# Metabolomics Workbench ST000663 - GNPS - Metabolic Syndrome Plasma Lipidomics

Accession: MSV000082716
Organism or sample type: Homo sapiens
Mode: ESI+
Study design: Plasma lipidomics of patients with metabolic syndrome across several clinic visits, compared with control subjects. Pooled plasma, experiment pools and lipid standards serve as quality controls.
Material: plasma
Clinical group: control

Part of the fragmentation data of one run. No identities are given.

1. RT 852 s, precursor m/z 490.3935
(88.1143 8), (100.1136 39), (102.1260 11), (342.0191 9), (351.8795 10), (360.0300 7), (371.2430 100), (385.9855 6), (430.1173 10), (445.9555 12), (448.0069 6), (455.3253 9), (473.2391 12), (473.2913 19)

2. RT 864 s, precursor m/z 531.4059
(71.0891 2), (88.1128 1), (105.0019 8), (123.0122 1), (149.0182 2), (273.1903 4), (291.1944 3), (297.0371 3), (345.2037 10), (357.0781 2), (449.3526 5), (471.1845 3), (471.2075 2), (531.4019 100)

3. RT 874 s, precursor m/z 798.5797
(113.1325 3), (149.0228 21), (167.0339 8), (261.1456 3), (279.1576 10), (391.2823 100), (798.5776 12)

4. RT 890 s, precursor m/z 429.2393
(80.9484 1), (88.1121 8), (102.1300 5), (128.9584 2), (324.9344 1), (341.0162 1), (342.9985 3), (369.1950 6), (371.1596 4), (429.2380 100)

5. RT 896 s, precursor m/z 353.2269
(128.9530 1), (149.0246 1), (221.0088 1), (232.9199 2), (250.9384 1), (262.0916 1), (293.0595 1), (336.2025 1), (353.2280 100)

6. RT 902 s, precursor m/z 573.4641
(59.0630 27), (88.1129 1), (182.1870 5), (183.1906 3), (252.9767 1), (413.2668 7), (415.2661 2), (513.1708 6), (513.1996 2), (538.4866 2), (573.4614 100)

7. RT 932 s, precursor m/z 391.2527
(71.0872 3), (113.1327 2), (149.0233 100), (167.0336 12), (279.1578 5)

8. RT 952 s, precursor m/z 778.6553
(193.0175 3), (209.0112 3), (221.0473 12), (237.0419 9), (461.2868 4), (473.3301 14), (479.2985 6), (489.3174 4), (491.3370 18), (725.6036 5), (731.5754 4), (743.6172 100), (761.6248 25), (778.6542 82)

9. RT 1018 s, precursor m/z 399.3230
(88.1141 3), (173.0955 6), (199.0720 3), (234.8949 2), (256.9626 20), (274.9744 4), (299.1653 4), (338.9659 49), (339.1550 6), (356.9760 11), (381.3141 21), (382.2068 4), (382.3682 5), (399.3239 100)

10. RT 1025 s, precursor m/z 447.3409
(149.0235 100), (149.0438 29), (240.9839 9), (309.0027 31), (326.9982 11), (333.2972 75), (343.0127 11), (345.0228 43), (365.1303 22), (387.0013 12), (387.0290 46), (387.0818 46), (387.2012 46), (447.3418 50)

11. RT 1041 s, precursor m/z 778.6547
(221.0469 12), (237.0416 10), (239.0564 3), (253.0379 3), (461.2939 4), (473.3272 17), (489.3192 4), (491.3357 20), (507.3307 5), (725.6097 7), (731.5795 4), (743.6154 100), (761.6243 24), (778.6534 62)

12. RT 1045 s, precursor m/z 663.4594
(88.1140 2), (102.1288 6), (273.1683 6), (319.1614 4), (383.1371 7), (439.1997 25), (439.2204 5), (495.2620 96), (551.3229 97), (562.4044 3), (562.4245 3), (566.4901 12), (576.4182 16), (607.3862 100)

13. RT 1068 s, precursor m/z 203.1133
(82.9998 57), (101.0092 100), (101.9510 6), (111.0039 9), (119.0187 21), (143.0211 21), (143.0562 40), (161.0276 10), (161.0643 27), (161.9674 20), (173.1061 13), (185.0914 7), (186.0799 7), (203.1114 20)

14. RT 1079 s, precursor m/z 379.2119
(149.0223 14), (154.9395 21), (172.9418 21), (196.9414 6), (214.9555 100), (214.9892 8), (232.9690 21), (256.9653 27), (258.9294 11), (258.9544 8), (274.8849 9), (276.9690 22), (316.9539 7), (337.0113 13)

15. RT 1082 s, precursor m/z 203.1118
(82.9979 65), (98.9749 5), (101.0097 100), (102.0158 7), (111.0022 5), (119.0211 24), (120.9677 4), (142.9589 11), (143.0174 13), (143.0356 8), (143.0557 55), (160.0509 5), (161.0334 8), (161.0647 20)

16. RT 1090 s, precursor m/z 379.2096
(149.0283 4), (154.9308 6), (172.9438 15), (196.9431 8), (198.9579 3), (214.9547 100), (232.9640 16), (256.9655 18), (257.0022 9), (258.9558 23), (274.9732 5), (275.0146 5), (276.9539 5), (318.9999 9)

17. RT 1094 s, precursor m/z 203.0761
(82.9990 57), (83.0119 10), (83.9993 8), (101.0093 100), (119.0189 18), (129.0729 2), (142.9351 3), (143.0017 5), (143.0170 27), (143.0330 8), (143.0547 93), (161.0281 50), (161.0697 43), (203.0777 25)

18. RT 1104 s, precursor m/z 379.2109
(149.0234 8), (154.9339 5), (172.9417 13), (196.9438 6), (214.9529 100), (232.9639 19), (256.9641 25), (257.0006 10), (257.9661 5), (258.9575 21), (274.9733 9), (275.0123 10), (276.9586 6), (319.0011 9)

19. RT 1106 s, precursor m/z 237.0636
(54.9885 3), (56.9667 4), (98.9761 100), (116.9691 10), (116.9844 6), (158.9964 60), (159.0318 26), (177.0059 16), (177.0453 8), (195.0352 13), (219.0160 8), (219.0546 12), (219.0887 3), (237.0615 3)
